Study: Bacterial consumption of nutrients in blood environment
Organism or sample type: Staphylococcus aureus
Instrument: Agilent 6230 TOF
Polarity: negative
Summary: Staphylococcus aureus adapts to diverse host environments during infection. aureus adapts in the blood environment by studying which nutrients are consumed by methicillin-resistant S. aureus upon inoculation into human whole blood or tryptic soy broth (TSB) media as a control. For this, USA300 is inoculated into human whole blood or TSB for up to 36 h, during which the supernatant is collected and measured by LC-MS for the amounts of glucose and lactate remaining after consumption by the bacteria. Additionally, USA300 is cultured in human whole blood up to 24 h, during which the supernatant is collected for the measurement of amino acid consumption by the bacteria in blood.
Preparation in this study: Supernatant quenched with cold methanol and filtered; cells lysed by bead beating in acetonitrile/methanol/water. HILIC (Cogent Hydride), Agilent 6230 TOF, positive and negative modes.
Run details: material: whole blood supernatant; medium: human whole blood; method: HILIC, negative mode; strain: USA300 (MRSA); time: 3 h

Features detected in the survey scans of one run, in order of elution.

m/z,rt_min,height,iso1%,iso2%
223.949,4.07,1.5e4,-,-
133.921,4.07,1.4e4,-,-
843.547,4.07,1.2e4,-,-
318.920,4.07,8.8e3,-,-
215.873,4.07,7.9e3,-,-
374.879,4.07,6.9e3,-,-
260.911,4.07,6.2e3,-,-
236.922,4.09,1.2e4,-,-
876.501,4.09,8.3e3,-,-
195.935,4.09,8.2e3,-,-
118.927,4.09,7.1e3,-,-
189.005,4.10,1.2e4,-,-
844.552,4.10,1.0e4,-,-
936.492,4.10,7.8e3,53,-
390.871,4.10,7.6e3,-,-
271.065,4.10,6.3e3,-,-
293.912,4.12,2.0e4,-,-
238.924,4.12,1.8e4,-,-
878.531,4.12,1.7e4,57,-
295.901,4.12,1.1e4,-,-
884.517,4.14,1.4e4,54,-
218.963,4.14,1.0e4,-,-
232.941,4.15,8.1e3,-,-
355.911,4.15,6.5e3,-,-
514.323,4.17,3.5e4,34,-
818.536,4.17,2.7e4,-,-
256.928,4.17,1.6e4,-,-
264.935,4.17,1.3e4,-,-
617.154,4.17,1.2e4,-,-
254.953,4.17,1.0e4,-,-
607.127,4.17,7.8e3,-,-
162.961,4.17,6.6e3,-,-
597.103,4.17,6.1e3,-,-
222.943,4.19,1.2e4,-,-
309.994,4.19,6.4e3,-,-
242.046,4.20,1.6e4,-,-
549.166,4.22,3.1e4,-,-
278.113,4.22,1.5e4,-,-
336.921,4.22,1.3e4,-,-
275.938,4.22,1.2e4,-,-
244.014,4.22,1.1e4,-,-
148.969,4.22,1.1e4,-,-
327.175,4.22,1.0e4,-,-
286.942,4.22,8.8e3,-,-
333.061,4.22,8.3e3,-,-
850.556,4.24,2.4e4,53,-
146.029,4.24,1.9e4,-,-
634.328,4.24,1.1e4,-,-
137.003,4.24,8.5e3,-,-
880.548,4.24,7.4e3,-,-
291.933,4.25,1.7e4,-,-
111.864,4.25,1.2e4,-,-
224.047,4.25,1.2e4,-,-
246.009,4.25,9.2e3,-,-
296.977,4.25,7.9e3,-,-
362.943,4.25,6.6e3,-,-
245.035,4.25,6.5e3,-,-
920.551,4.25,6.5e3,60,-
374.885,4.25,6.2e3,-,-
222.050,4.27,2.8e4,-,-
852.569,4.27,1.9e4,54,-
198.925,4.27,1.4e4,-,-
225.001,4.27,7.7e3,-,-
375.186,4.27,7.5e3,-,-
633.324,4.29,2.6e4,-,-
283.000,4.29,1.3e4,-,-
138.018,4.29,1.1e4,-,-
918.541,4.29,7.3e3,-,-
225.054,4.29,6.9e3,-,-
824.544,4.30,1.2e4,-,-
391.183,4.30,1.1e4,-,-
356.900,4.30,8.1e3,-,-
910.520,4.30,6.5e3,77,103
187.008,4.32,1.6e4,-,-
348.167,4.32,1.4e4,-,-
252.016,4.32,1.2e4,-,-
351.056,4.32,8.0e3,-,-
129.017,4.32,7.6e3,-,-
202.100,4.32,7.5e3,-,-
216.028,4.32,7.0e3,-,-
245.030,4.32,7.0e3,-,-
295.901,4.32,6.1e3,-,-
364.164,4.34,2.0e4,-,-
144.029,4.34,1.0e4,-,-
243.038,4.34,9.0e3,-,-
366.159,4.34,8.7e3,-,-
946.511,4.34,6.5e3,-,-
1021.593,4.35,1.2e4,-,-
90.122,4.35,8.0e3,-,-
350.161,4.37,6.3e3,-,-
819.543,4.39,1.7e4,-,-
962.530,4.39,9.6e3,63,-
327.181,4.39,9.2e3,-,-
952.504,4.39,8.4e3,66,-
375.183,4.39,7.4e3,-,-
280.103,4.39,6.4e3,-,-
894.546,4.40,2.6e4,56,-
886.527,4.40,1.3e4,-,-
259.042,4.40,8.1e3,-,-
525.232,4.40,7.3e3,-,-
174.977,4.42,1.1e4,-,-
216.026,4.42,8.5e3,-,-
162.964,4.42,7.2e3,-,-
159.064,4.44,1.4e4,-,-
1022.501,4.44,1.2e4,-,-
358.194,4.44,7.6e3,-,-
143.981,4.45,2.8e4,-,-
237.959,4.45,2.6e4,-,-
896.559,4.45,1.4e4,-,-
800.543,4.45,1.3e4,57,-
301.075,4.45,1.1e4,-,-
954.513,4.45,9.1e3,59,-
129.022,4.45,7.0e3,-,-
405.226,4.45,6.2e3,-,-
514.323,4.47,3.4e4,33,-
151.050,4.47,2.1e4,-,-
283.005,4.47,1.3e4,-,-
243.034,4.47,1.2e4,-,-
855.577,4.47,8.8e3,-,-
190.068,4.47,7.6e3,-,-
231.987,4.47,6.7e3,-,-
964.542,4.47,6.6e3,-,-
198.926,4.49,1.2e4,-,-
171.062,4.49,7.9e3,-,-
245.029,4.49,7.2e3,-,-
276.917,4.50,2.7e4,-,-
565.320,4.50,1.3e4,36,-
217.026,4.50,1.3e4,-,-
820.549,4.50,1.1e4,41,-
90.129,4.50,9.7e3,-,-
219.006,4.50,6.9e3,-,-
99.970,4.52,8.7e3,-,-
887.533,4.52,7.6e3,75,-
242.092,4.52,7.6e3,-,-
897.563,4.52,6.7e3,65,-
256.948,4.54,1.4e4,-,-
300.065,4.55,2.2e4,-,-
871.550,4.55,2.0e4,-,-
854.568,4.55,1.6e4,-,-
160.960,4.55,1.5e4,-,-
539.139,4.55,1.3e4,-,-
186.003,4.55,1.1e4,-,-
939.536,4.55,8.8e3,-,-
243.038,4.55,8.6e3,-,-
278.908,4.55,7.3e3,-,-
129.017,4.55,6.4e3,-,-
373.119,4.55,6.3e3,-,-
930.508,4.55,6.1e3,-,-
164.956,4.57,1.2e4,-,-
928.505,4.57,1.1e4,-,-
996.490,4.57,7.2e3,-,-
860.517,4.59,1.8e4,57,54
257.047,4.59,9.5e3,-,-
336.927,4.60,2.3e4,22,-
302.067,4.60,1.4e4,-,-
124.980,4.60,1.3e4,-,-
270.053,4.60,1.1e4,-,-
872.556,4.60,8.9e3,-,-
1006.519,4.60,8.0e3,53,-
795.534,4.62,9.4e3,-,-
929.509,4.62,7.2e3,-,-
407.172,4.62,6.9e3,-,-
1023.493,4.62,6.5e3,-,-
380.084,4.64,1.4e4,-,-
229.999,4.64,1.2e4,-,-
124.988,4.64,1.0e4,-,-
101.967,4.64,8.3e3,-,-
327.165,4.64,6.2e3,-,-
158.990,4.65,2.3e4,-,-
275.945,4.65,1.7e4,-,-
329.083,4.65,9.7e3,-,-
132.013,4.65,9.7e3,-,-
236.016,4.65,6.5e3,-,-
804.568,4.67,2.7e4,-,-
938.531,4.67,1.5e4,-,-
223.044,4.67,1.5e4,-,-
147.972,4.67,1.0e4,-,-
224.043,4.67,9.1e3,-,-
162.959,4.67,6.9e3,-,-
273.951,4.69,3.0e4,-,-
1094.475,4.69,1.3e4,57,-
1116.460,4.69,1.0e4,60,-
279.072,4.70,1.6e4,-,-
226.048,4.70,7.3e3,-,-
1138.440,4.70,7.3e3,67,-
311.039,4.72,2.1e4,-,-
129.975,4.72,2.0e4,-,-
256.946,4.72,1.3e4,-,-
830.585,4.72,1.1e4,-,-
243.035,4.72,1.0e4,-,-
195.931,4.72,6.7e3,-,-
198.922,4.74,1.2e4,-,-
120.037,4.74,9.3e3,-,-
306.918,4.74,6.8e3,-,-
316.042,4.74,6.2e3,-,-
225.058,4.74,6.2e3,-,-
104.954,4.75,1.2e4,-,-
267.009,4.75,1.1e4,-,-
283.007,4.75,1.1e4,-,-
805.573,4.75,9.1e3,-,-
224.036,4.75,8.8e3,-,-
254.961,4.77,2.4e4,-,-
360.986,4.77,1.7e4,-,-
206.960,4.77,1.2e4,-,-
137.005,4.77,1.1e4,-,-
297.015,4.77,9.9e3,-,-
90.131,4.77,9.6e3,-,-
172.948,4.77,9.2e3,-,-
629.378,4.77,7.6e3,-,-
333.049,4.77,7.2e3,-,-
403.262,4.77,6.2e3,-,-
293.045,4.79,2.7e4,-,-
218.961,4.79,1.7e4,-,-
400.909,4.79,8.6e3,-,-
198.959,4.79,7.8e3,-,-
262.054,4.79,6.6e3,-,-
350.926,4.80,1.9e4,-,-
575.325,4.80,1.8e4,-,-
88.004,4.80,1.0e4,-,-
287.951,4.80,8.2e3,-,-
265.043,4.80,6.5e3,-,-
334.931,4.82,1.7e4,24,-
316.946,4.82,1.1e4,-,-
517.255,4.82,1.0e4,39,-
118.925,4.82,1.0e4,-,-
286.027,4.82,8.8e3,-,-
219.002,4.82,7.5e3,-,-
177.062,4.82,6.1e3,-,-
261.045,4.82,6.1e3,-,-
102.957,4.84,3.7e4,-,-
267.006,4.84,1.0e4,-,-
332.925,4.84,9.8e3,-,-
251.089,4.84,6.5e3,-,-
170.944,4.85,2.3e4,-,-
204.970,4.85,1.7e4,-,-
121.943,4.85,1.5e4,-,-
220.957,4.87,1.7e4,-,-
519.164,4.87,9.3e3,-,-
738.455,4.87,6.8e3,-,-
699.476,4.87,6.3e3,67,-
171.002,4.87,6.1e3,-,-
103.976,4.89,1.1e4,-,-
379.150,4.89,6.7e3,-,-
124.955,4.90,1.1e4,-,-
153.974,4.90,9.7e3,-,-
432.891,4.90,6.4e3,-,-
235.955,4.92,2.6e4,-,-
440.118,4.92,1.7e4,30,-
137.007,4.92,1.1e4,-,-
219.072,4.92,9.5e3,-,-
356.913,4.92,9.4e3,-,-
366.923,4.92,7.7e3,-,-
539.138,4.94,1.2e4,-,-
146.922,4.94,1.1e4,-,-
541.140,4.94,9.2e3,-,-
257.047,4.94,8.7e3,-,-
117.018,4.94,8.2e3,-,-
259.046,4.94,7.8e3,-,-
258.916,4.95,9.1e3,-,-
351.058,4.95,8.9e3,-,-
463.206,4.95,6.2e3,-,-
362.955,4.95,6.2e3,-,-
761.144,4.95,6.1e3,-,-
234.990,4.97,2.3e4,-,-
276.918,4.97,2.2e4,-,-
248.047,4.97,1.3e4,-,-
225.016,4.97,1.2e4,-,-
365.113,4.97,6.5e3,-,-
362.101,4.99,3.3e4,-,-
372.910,4.99,3.2e4,22,23
779.206,4.99,3.2e4,33,-
319.917,4.99,2.8e4,-,-
665.213,4.99,2.0e4,38,-
189.990,4.99,1.9e4,-,-
326.121,4.99,1.8e4,-,-
281.025,4.99,1.5e4,-,-
769.177,4.99,1.3e4,40,43
728.210,4.99,1.2e4,-,-
222.045,4.99,1.2e4,-,-
240.940,4.99,1.1e4,-,-
282.070,4.99,1.1e4,-,-
239.053,4.99,1.1e4,-,-
137.891,4.99,9.5e3,-,-
847.194,4.99,9.0e3,-,-
103.001,4.99,8.5e3,-,-
299.923,4.99,8.3e3,-,-
704.201,4.99,8.2e3,-,-
218.021,4.99,8.1e3,-,-
763.187,4.99,7.9e3,-,-
278.903,4.99,7.5e3,-,-
410.168,4.99,6.4e3,-,-
364.106,5.00,1.2e4,-,-
321.914,5.00,1.0e4,-,-
401.117,5.00,9.0e3,-,-
363.109,5.00,8.6e3,-,-
296.899,5.00,8.0e3,-,-
320.914,5.00,7.1e3,-,-
759.149,5.00,6.7e3,-,-
215.924,5.00,6.5e3,-,-
389.121,5.02,3.5e4,27,-
200.019,5.02,3.3e4,-,-
294.913,5.02,3.2e4,20,-
762.473,5.02,3.2e4,57,20
798.250,5.02,2.9e4,36,-
317.922,5.02,2.2e4,27,-
371.918,5.02,1.5e4,-,-
346.080,5.02,1.1e4,-,-
820.232,5.02,1.0e4,-,-
1094.475,5.02,1.0e4,57,-
174.015,5.02,1.0e4,-,-
251.034,5.02,9.4e3,-,-
303.921,5.02,8.5e3,-,-
428.136,5.02,8.0e3,-,-
236.917,5.02,7.1e3,-,-
997.233,5.02,6.4e3,-,-
878.192,5.02,6.4e3,-,-
268.007,5.04,2.3e4,-,-
135.894,5.04,2.0e4,-,-
271.069,5.04,1.6e4,-,-
270.060,5.04,1.4e4,-,-
295.105,5.04,1.3e4,-,-
316.079,5.04,1.3e4,-,-
309.106,5.04,1.3e4,-,-
174.982,5.04,1.1e4,-,-
133.925,5.04,1.1e4,-,-
341.052,5.04,9.2e3,-,-
232.057,5.04,9.1e3,-,-
283.080,5.04,9.0e3,-,-
1116.458,5.04,8.9e3,-,-
889.591,5.04,7.8e3,61,-
856.209,5.04,7.0e3,-,-
174.075,5.05,1.8e4,-,-
288.061,5.05,1.8e4,-,-
263.070,5.05,1.4e4,-,-
221.991,5.05,1.4e4,-,-
309.031,5.05,1.3e4,-,-
225.013,5.05,1.2e4,-,-
333.064,5.05,1.2e4,-,-
111.864,5.05,1.1e4,-,-
339.066,5.05,1.1e4,-,-
369.064,5.05,8.5e3,-,-
800.267,5.05,7.0e3,-,-
345.090,5.05,6.7e3,-,-
288.057,5.07,1.8e4,-,-
306.011,5.07,1.5e4,-,-
1021.611,5.07,1.1e4,-,-
203.078,5.07,1.1e4,-,-
375.177,5.07,1.0e4,-,-
442.080,5.07,9.9e3,-,-
267.074,5.07,9.4e3,-,-
71.014,5.07,7.1e3,-,-
231.947,5.09,3.1e4,-,-
176.048,5.09,2.1e4,-,-
307.994,5.09,1.9e4,-,-
247.090,5.09,1.0e4,-,-
379.159,5.09,8.8e3,-,-
130.949,5.09,6.9e3,-,-
418.090,5.09,6.2e3,-,-
478.068,5.10,1.6e4,-,-
263.999,5.10,1.3e4,-,-
456.088,5.10,1.3e4,-,-
316.144,5.10,1.0e4,-,-
704.230,5.10,7.8e3,-,-
323.049,5.12,2.4e4,-,-
381.008,5.12,6.4e3,-,-
365.120,5.12,6.2e3,-,-
111.007,5.12,6.1e3,-,-
492.084,5.14,2.5e4,-,-
164.070,5.14,2.3e4,-,-
180.064,5.14,2.0e4,-,-
248.050,5.14,2.0e4,-,-
514.064,5.14,1.6e4,-,-
373.104,5.14,1.6e4,-,-
470.104,5.14,1.5e4,-,-
383.124,5.14,1.4e4,-,-
411.158,5.14,1.2e4,-,-
203.074,5.14,1.1e4,-,-
262.056,5.14,1.1e4,-,-
379.163,5.14,9.5e3,-,-
302.130,5.14,9.3e3,-,-
253.051,5.14,7.7e3,-,-
269.047,5.14,7.1e3,-,-
243.057,5.15,2.1e4,-,-
371.088,5.15,1.8e4,-,-
279.991,5.15,1.6e4,-,-
215.030,5.15,1.6e4,-,-
216.035,5.15,1.6e4,-,-
1049.719,5.15,1.3e4,75,-
834.244,5.15,7.5e3,-,-
204.005,5.17,2.5e4,-,-
343.104,5.17,1.5e4,-,-
590.301,5.17,8.9e3,-,-
361.153,5.17,8.5e3,-,-
502.225,5.17,8.5e3,-,-
586.044,5.17,8.4e3,-,-
225.984,5.17,7.6e3,-,-
300.152,5.17,7.4e3,-,-
363.148,5.17,6.6e3,-,-
385.961,5.17,6.3e3,-,-
223.047,5.17,6.2e3,-,-
